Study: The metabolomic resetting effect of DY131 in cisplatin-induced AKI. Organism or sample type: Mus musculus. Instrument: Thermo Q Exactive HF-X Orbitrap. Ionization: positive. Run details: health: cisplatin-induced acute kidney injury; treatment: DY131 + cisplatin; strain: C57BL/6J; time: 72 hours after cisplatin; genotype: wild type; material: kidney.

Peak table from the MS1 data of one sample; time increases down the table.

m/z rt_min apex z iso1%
160.1 2.54 1.4e5 - -
258.1 2.54 1.0e5 - -
393.2 2.54 7.6e4 - -
118.1 2.54 7.1e4 - -
252.1 2.54 6.3e4 - -
152.1 2.54 5.7e4 - -
80.0 2.54 4.6e4 - -
401.8 2.56 3.4e5 - -
208.2 2.56 2.6e5 - -
434.7 2.56 9.2e4 - -
310.2 2.56 5.4e4 - -
298.1 2.56 5.3e4 - -
83.1 2.57 3.5e5 - -
169.1 2.57 2.6e5 - -
340.1 2.57 1.1e5 - -
207.1 2.57 8.6e4 - -
303.1 2.57 6.9e4 - -
96.0 2.57 6.1e4 - -
267.1 2.57 5.0e4 - -
220.1 2.57 4.8e4 - -
443.3 2.59 3.7e5 - -
285.1 2.59 2.4e5 - -
162.1 2.59 2.2e5 - -
253.1 2.59 1.8e5 - -
178.1 2.59 1.2e5 - -
109.1 2.59 1.1e5 - -
325.1 2.59 7.3e4 - -
186.1 2.59 6.4e4 - -
106.1 2.59 6.1e4 - -
202.1 2.59 4.1e4 - -
165.1 2.60 3.0e5 - -
191.1 2.60 2.5e5 - -
290.1 2.60 2.1e5 - -
89.1 2.60 1.1e5 - -
539.3 2.60 8.0e4 - -
249.0 2.60 6.1e4 - -
141.1 2.60 5.9e4 - -
115.1 2.60 5.1e4 - -
218.1 2.60 3.2e4 - -
151.1 2.62 3.7e5 - -
129.1 2.62 3.3e5 - -
866.6 2.62 2.8e5 1 52
283.1 2.62 1.4e5 - -
167.2 2.62 8.4e4 - -
116.1 2.62 7.7e4 - -
207.2 2.62 5.5e4 - -
139.1 2.62 4.7e4 - -
222.1 2.63 3.7e5 1 13
154.1 2.63 3.5e5 - -
557.3 2.63 2.7e5 - -
159.1 2.63 8.6e4 - -
201.0 2.65 7.9e4 - -
104.1 2.68 3.1e5 - -
340.3 2.68 2.7e5 - -
465.8 2.68 2.4e5 - -
414.8 2.68 2.2e5 - -
339.3 2.68 1.8e5 - -
465.3 2.69 4.1e5 - -
423.8 2.69 3.5e5 - -
342.3 2.69 3.1e5 - -
840.6 2.69 2.5e5 - -
508.3 2.69 2.3e5 - -
361.3 2.69 1.5e5 - -
337.3 2.71 1.8e5 - -
256.3 2.72 2.5e5 - -
607.5 2.74 1.9e5 - -
583.5 2.75 2.5e5 - -
445.8 2.77 2.0e5 - -
623.5 2.83 3.4e5 - -
86.1 2.83 2.5e5 - -
171.1 2.87 1.6e5 - -
467.8 2.88 2.1e5 - -
208.1 2.88 1.7e5 - -
603.5 2.88 1.7e5 - -
199.0 2.90 3.0e5 - -
239.1 2.90 1.7e5 - -
140.1 2.91 1.7e5 - -
508.8 2.93 1.9e5 - -
201.0 2.93 1.6e5 - -
489.8 2.93 1.5e5 - -
489.3 2.94 3.6e5 - -
245.1 2.94 3.3e5 - -
99.1 2.94 2.9e5 - -
147.0 2.94 2.7e5 - -
557.3 2.94 2.7e5 - -
690.5 2.94 2.2e5 - -
385.3 2.94 2.1e5 - -
130.1 2.94 9.5e4 - -
153.1 2.94 9.0e4 - -
95.1 2.94 9.0e4 - -
285.1 2.96 2.4e5 - -
169.1 2.96 2.4e5 - -
140.1 2.96 2.0e5 - -
678.5 2.96 1.9e5 1 52
531.3 2.96 1.6e5 - -
384.1 2.96 1.5e5 - -
267.1 2.96 1.3e5 - -
150.1 2.96 1.3e5 - -
375.1 2.96 1.3e5 - -
124.1 2.96 1.0e5 - -
568.1 2.96 8.5e4 - -
310.2 2.96 7.9e4 - -
207.2 2.96 7.4e4 - -
127.0 2.96 7.3e4 - -
463.3 2.96 5.9e4 - -
96.0 2.96 5.6e4 - -
206.1 2.97 2.4e5 - -
341.3 2.97 1.7e5 - -
196.0 2.97 1.3e5 - -
167.1 2.97 9.6e4 - -
180.0 2.97 8.3e4 - -
97.0 2.99 2.9e5 - -
337.1 2.99 1.5e5 - -
339.3 2.99 1.5e5 - -
339.1 2.99 1.3e5 - -
824.6 2.99 1.3e5 1 54
162.1 2.99 1.2e5 - -
219.1 2.99 8.7e4 - -
303.1 2.99 8.7e4 - -
361.3 2.99 5.0e4 - -
154.1 3.00 3.6e5 - -
112.1 3.00 3.4e5 - -
286.1 3.00 2.1e5 - -
340.1 3.00 1.5e5 - -
288.3 3.00 1.2e5 - -
313.3 3.02 2.9e5 - -
323.1 3.02 1.5e5 - -
102.1 3.05 4.2e5 - -
126.1 3.15 3.0e5 - -
130.2 3.17 3.8e5 - -
287.0 3.17 1.7e5 - -
154.0 3.17 1.6e5 - -
499.1 3.17 1.5e5 - -
342.0 3.17 1.3e5 - -
391.1 3.17 1.2e5 - -
719.1 3.18 3.4e5 - -
363.2 3.18 2.0e5 - -
553.1 3.18 2.0e5 - -
336.1 3.18 1.9e5 - -
873.1 3.18 1.5e5 - -
340.0 3.20 3.7e5 - -
177.0 3.20 3.6e5 - -
157.0 3.20 1.8e5 - -
283.0 3.20 1.7e5 - -
192.1 3.20 9.8e4 - -
361.2 3.20 9.5e4 - -
212.1 3.20 6.0e4 - -
323.1 3.21 1.1e5 - -
74.1 3.21 9.7e4 - -
176.1 3.23 2.9e5 - -
194.1 3.23 1.2e5 - -
256.3 3.23 1.2e5 - -
150.1 3.23 9.1e4 - -
209.2 3.23 4.5e4 - -
757.6 3.24 2.4e5 - -
596.3 3.24 1.3e5 - -
127.0 3.24 9.1e4 - -
120.1 3.24 8.9e4 - -
81.0 3.24 8.0e4 - -
353.1 3.24 6.5e4 - -
101.1 3.26 3.6e5 - -
272.1 3.26 2.9e5 - -
326.1 3.26 2.9e5 - -
285.1 3.26 2.3e5 - -
572.3 3.26 1.9e5 - -
866.6 3.26 1.9e5 - -
279.2 3.26 1.6e5 - -
824.6 3.26 1.5e5 - -
175.0 3.26 1.4e5 - -
118.1 3.26 8.0e4 - -
96.0 3.26 7.2e4 - -
170.1 3.26 6.4e4 - -
236.1 3.26 5.4e4 - -
152.1 3.26 5.4e4 - -
509.3 3.26 4.2e4 - -
144.1 3.26 4.0e4 - -
108.1 3.27 3.8e5 - -
729.6 3.27 3.6e5 1 50
554.3 3.27 2.9e5 - -
288.3 3.27 1.7e5 - -
808.6 3.27 1.5e5 - -
257.1 3.27 1.3e5 - -
161.1 3.27 9.2e4 - -
148.1 3.27 8.1e4 - -
141.1 3.27 6.7e4 - -
149.1 3.27 4.5e4 - -
155.1 3.27 3.7e4 - -
530.3 3.29 2.3e5 - -
97.0 3.29 2.1e5 - -
482.4 3.29 1.3e5 - -
201.0 3.29 1.3e5 - -
392.3 3.29 1.1e5 - -
740.5 3.29 6.7e4 - -
253.1 3.29 6.2e4 - -
187.1 3.29 4.8e4 - -
169.1 3.30 2.9e5 - -
391.8 3.30 2.4e5 - -
88.1 3.30 1.8e5 - -
163.0 3.30 8.9e4 - -
98.1 3.30 7.9e4 - -
267.1 3.30 5.5e4 - -
167.2 3.30 4.8e4 - -
199.0 3.32 3.5e5 - -
220.0 3.32 3.3e5 - -
208.2 3.32 2.7e5 - -
248.1 3.32 2.1e5 - -
140.1 3.32 1.6e5 - -
721.5 3.32 1.3e5 - -
722.5 3.32 1.1e5 - -
723.0 3.32 7.6e4 - -
95.1 3.32 6.8e4 - -
143.1 3.32 4.6e4 - -
238.1 3.32 3.6e4 - -
452.4 3.33 3.3e5 - -
83.1 3.33 3.0e5 - -
723.5 3.33 2.5e5 - -
470.3 3.33 2.3e5 - -
174.1 3.33 2.3e5 - -
195.0 3.33 9.0e4 - -
231.0 3.33 8.5e4 - -
673.5 3.33 3.8e4 - -
84.1 3.35 3.6e5 - -
242.1 3.35 2.9e5 1 19
147.0 3.35 2.4e5 - -
167.1 3.35 1.7e5 - -
358.2 3.35 1.4e5 - -
303.1 3.35 1.1e5 - -
180.0 3.35 6.6e4 - -
310.2 3.36 6.7e4 - -
833.6 3.38 1.7e5 1 45
675.5 3.38 1.6e5 - -
835.7 3.38 1.1e5 - -
592.4 3.38 4.5e4 - -
130.1 3.39 1.9e5 - -
505.3 3.39 7.3e4 - -
777.1 3.39 6.0e4 - -
777.6 3.39 5.9e4 - -
162.1 3.41 3.5e5 - -
783.6 3.41 3.2e5 - -
422.3 3.41 2.5e5 - -
163.0 3.41 9.3e4 - -
356.3 3.41 9.2e4 - -
127.1 3.41 7.6e4 - -
282.1 3.41 6.9e4 - -
257.1 3.43 2.6e5 - -
113.0 3.43 1.5e5 - -
186.1 3.43 9.8e4 - -
462.4 3.43 8.4e4 - -
339.1 3.43 7.6e4 - -
205.1 3.43 6.6e4 - -
776.6 3.43 4.7e4 - -
361.3 3.43 4.4e4 - -
151.0 3.43 3.1e4 - -
396.3 3.44 3.9e5 - -
450.3 3.44 2.5e5 - -
442.3 3.44 1.0e5 - -
328.2 3.44 9.4e4 - -
237.2 3.44 8.7e4 - -
194.1 3.46 1.1e5 - -
717.6 3.47 3.7e5 - -
436.4 3.47 2.6e5 - -
370.3 3.47 2.5e5 - -
723.0 3.47 2.3e5 - -
715.6 3.47 1.8e5 - -
467.8 3.47 1.7e5 - -
434.3 3.47 1.3e5 - -
245.2 3.47 1.0e5 - -
99.0 3.49 3.7e5 - -
741.5 3.49 3.6e5 1 40
722.5 3.49 3.2e5 - -
86.1 3.49 3.2e5 - -
140.0 3.49 3.2e5 - -
390.8 3.49 2.8e5 - -
392.3 3.49 2.6e5 - -
722.0 3.49 2.4e5 - -
721.5 3.49 2.4e5 - -
171.1 3.49 1.8e5 - -
271.1 3.49 1.5e5 - -
371.3 3.49 1.4e5 - -
412.3 3.49 1.3e5 - -
383.8 3.49 1.1e5 - -
714.0 3.49 9.7e4 - -
89.1 3.49 9.5e4 - -
699.5 3.50 2.0e5 - -
687.5 3.50 1.5e5 - -
173.1 3.50 4.1e4 - -
183.0 3.52 4.0e5 - -
540.8 3.52 2.2e5 - -
368.3 3.52 2.1e5 - -
518.5 3.52 1.7e5 - -
518.8 3.52 1.5e5 - -
122.5 3.52 1.4e5 - -
842.6 3.52 1.2e5 - -
256.3 3.52 1.1e5 - -
673.5 3.53 2.5e5 - -
608.5 3.55 3.2e5 1 55
628.9 3.55 1.5e5 - -
230.1 3.55 1.2e5 - -
831.7 3.55 1.1e5 - -
225.1 3.55 6.7e4 - -
199.2 3.55 5.1e4 - -
344.3 3.56 2.0e5 - -
649.5 3.58 3.3e5 - -
926.6 3.58 1.1e5 1 81
80.0 3.58 5.7e4 - -
761.6 3.58 4.9e4 - -
885.5 3.59 3.3e5 - -
585.5 3.59 2.6e5 - -
911.6 3.59 2.5e5 1 70
811.7 3.59 1.7e5 - -
115.1 3.59 1.6e5 - -
909.5 3.59 1.3e5 - -
250.1 3.59 1.2e5 - -
118.1 3.59 7.4e4 - -
166.1 3.61 3.6e5 - -
883.5 3.61 3.2e5 - -
562.8 3.61 3.2e5 - -
298.1 3.61 2.7e5 - -
315.1 3.61 2.5e5 - -
385.3 3.62 3.5e5 - -
414.4 3.62 3.1e5 - -
860.5 3.62 2.0e5 - -
856.5 3.62 1.6e5 - -
333.1 3.62 1.2e5 - -
553.8 3.62 1.2e5 - -
259.1 3.64 2.8e5 - -
86.1 3.64 2.1e5 - -
832.5 3.64 1.5e5 - -
187.1 3.64 1.4e5 - -
880.6 3.65 1.5e5 - -
264.1 3.65 1.2e5 - -
548.4 3.67 3.9e5 - -
840.6 3.68 1.5e5 - -
224.1 3.68 7.9e4 - -
84.1 3.70 2.9e5 - -
124.1 3.70 1.1e5 - -
337.3 3.71 2.2e5 - -
577.5 3.71 2.2e5 - -
835.5 3.71 2.2e5 - -
852.6 3.71 2.1e5 - -
575.8 3.71 1.9e5 - -
598.4 3.71 1.6e5 - -
815.6 3.74 1.2e5 - -
597.9 3.76 3.1e5 - -
762.5 3.76 2.2e5 - -
619.9 3.76 2.0e5 - -
214.1 3.77 4.1e5 - -
641.9 3.77 3.0e5 - -
95.1 3.77 2.0e5 - -
620.4 3.77 1.5e5 - -
148.0 3.77 9.8e4 - -
166.1 3.77 7.6e4 - -
642.4 3.79 2.0e5 - -
281.2 3.79 6.7e4 - -
240.1 3.80 1.1e5 - -
98.1 3.80 3.8e4 - -
629.9 3.82 1.6e5 - -
89.1 3.82 8.0e4 - -
126.1 3.82 7.3e4 - -
704.6 3.82 6.0e4 - -
412.3 3.83 2.6e5 - -
792.6 3.83 2.1e5 1 54
806.6 3.83 2.0e5 1 56
223.1 3.83 2.0e5 - -
758.5 3.83 1.6e5 1 47
476.3 3.83 1.4e5 - -
226.2 3.85 2.1e5 - -
704.9 3.85 1.3e5 1 45
216.1 3.85 1.1e5 - -
310.2 3.85 8.6e4 - -
682.9 3.86 1.6e5 - -
140.0 3.86 1.4e5 - -
705.4 3.86 1.2e5 - -
386.3 3.86 1.0e5 - -
247.1 3.86 6.1e4 - -
164.1 3.86 5.0e4 - -
701.6 3.86 4.8e4 - -
237.2 3.86 4.6e4 - -
322.2 3.86 4.4e4 - -
252.2 3.86 3.8e4 - -
231.1 3.88 2.6e5 - -
87.0 3.88 1.8e5 - -
397.3 3.88 1.7e5 - -
113.1 3.88 1.5e5 - -
288.2 3.88 1.4e5 - -
727.4 3.88 1.1e5 - -
132.1 3.88 8.0e4 - -
177.1 3.88 7.9e4 - -
167.0 3.88 7.4e4 - -
697.4 3.88 7.0e4 - -
139.0 3.88 6.9e4 - -
256.3 3.88 6.1e4 - -
163.1 3.88 5.1e4 - -
139.1 3.88 4.2e4 - -
726.9 3.89 1.2e5 1 44
96.0 3.89 7.2e4 - -
122.1 3.91 3.1e5 - -
129.1 3.91 2.7e5 - -
153.1 3.91 1.4e5 - -
142.1 3.91 8.6e4 - -
